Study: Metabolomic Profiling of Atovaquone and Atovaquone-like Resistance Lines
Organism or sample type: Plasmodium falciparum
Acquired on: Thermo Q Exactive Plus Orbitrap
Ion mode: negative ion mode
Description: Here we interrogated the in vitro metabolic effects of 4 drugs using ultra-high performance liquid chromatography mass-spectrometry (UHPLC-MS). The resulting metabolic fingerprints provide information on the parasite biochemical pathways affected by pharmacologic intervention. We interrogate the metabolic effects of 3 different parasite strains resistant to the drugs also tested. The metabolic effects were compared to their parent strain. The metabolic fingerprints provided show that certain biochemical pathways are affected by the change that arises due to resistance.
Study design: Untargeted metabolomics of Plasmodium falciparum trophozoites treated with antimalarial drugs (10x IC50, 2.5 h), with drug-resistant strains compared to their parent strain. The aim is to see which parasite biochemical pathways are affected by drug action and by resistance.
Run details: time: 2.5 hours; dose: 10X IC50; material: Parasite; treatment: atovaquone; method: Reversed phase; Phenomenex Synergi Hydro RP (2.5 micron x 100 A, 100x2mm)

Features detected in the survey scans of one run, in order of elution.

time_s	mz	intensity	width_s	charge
343	274.918	1.5e5	82	-
343	247.983	9.1e4	145	-
343	245.034	9.0e4	87	-
343	505.161	2.5e5	18	1
350	207.968	4.9e5	142	-
350	156.103	2.9e5	159	1
350	203.973	1.8e5	137	-
350	129.092	1.5e5	206	-
350	323.015	3.7e5	8	1
350	157.123	3.7e5	354	-
350	201.958	2.6e5	197	-
350	280.020	1.9e5	8	1
350	294.071	9.9e4	15	-
351	340.937	1.3e5	9	1
353	295.141	1.2e5	10	-
353	428.073	9.1e4	7	-
355	438.236	1.3e5	32	-
356	322.061	5.0e5	9	1
356	147.045	3.8e5	9	1
356	328.078	2.3e5	11	-
356	232.059	1.3e5	10	1
356	256.119	1.2e5	9	1
356	260.059	6.3e5	9	1
356	303.990	2.7e5	9	-
356	222.030	1.9e5	9	1
356	143.108	1.8e5	357	-
356	171.139	1.7e5	223	-
356	191.073	1.4e5	14	-
356	427.119	9.2e4	7	1
357	351.133	6.4e5	7	1
357	262.048	1.4e5	9	1
357	284.031	1.2e5	9	1
357	404.064	1.1e5	10	1
358	329.151	2.7e5	6	1
358	337.026	1.2e5	9	-
358	165.069	9.1e4	9	-
360	179.056	5.6e5	16	-
361	272.054	3.8e5	12	1
361	101.061	9.5e4	324	-
362	152.064	1.2e5	56	-
365	425.081	4.6e5	16	1
367	274.104	3.0e5	14	-
368	165.040	1.1e5	16	-
369	487.252	1.2e5	8	1
370	277.054	3.3e5	14	1
370	544.978	1.9e5	14	1
370	294.976	1.5e5	12	1
370	134.047	1.4e5	195	-
370	307.984	1.2e5	13	1
370	543.021	1.2e5	16	-
370	549.038	1.0e5	16	1
374	167.997	9.7e4	14	-
376	349.077	2.2e5	7	1
377	105.019	2.4e5	8	-
379	149.045	1.2e5	45	-
379	336.087	1.1e5	7	1
382	269.075	2.1e5	8	1
385	119.035	1.6e5	26	-
389	232.102	1.4e5	11	-
389	313.102	1.2e5	9	-
390	119.035	1.7e5	4	-
390	116.921	9.9e4	7	-
394	282.084	5.3e5	5	1
394	291.989	6.1e5	141	1
394	263.994	5.3e5	140	1
394	305.023	1.0e5	32	-
394	288.157	9.5e4	7	-
395	211.010	5.7e5	215	-
395	158.119	4.2e5	33	1
395	127.001	3.1e5	34	1
395	236.971	2.7e5	138	-
395	148.061	2.5e5	206	-
395	202.987	2.3e5	30	-
395	155.071	1.5e5	208	-
395	221.983	1.3e5	37	-
395	149.061	1.3e5	242	-
395	174.113	1.2e5	37	-
395	209.963	1.1e5	27	-
395	176.093	1.0e5	147	-
395	116.921	9.9e4	6	-
395	233.964	9.6e4	36	-
395	220.996	8.7e4	46	-
396	251.974	1.4e5	30	-
399	241.012	1.2e5	8	-
404	269.075	4.7e5	8	1
404	347.019	1.0e5	10	-
404	345.062	8.9e4	8	-
406	260.976	2.1e5	6	-
406	101.024	1.2e5	48	-
406	236.887	9.0e4	6	-
406	367.052	2.1e5	6	1
406	164.957	1.1e5	7	-
406	245.114	9.5e4	13	-
407	298.931	1.3e5	5	-
407	212.910	1.3e5	11	-
407	336.888	1.2e5	7	-
407	210.910	1.1e5	12	-
408	116.921	1.2e5	9	-
408	96.960	9.4e4	2	-
409	134.047	1.1e5	3	-
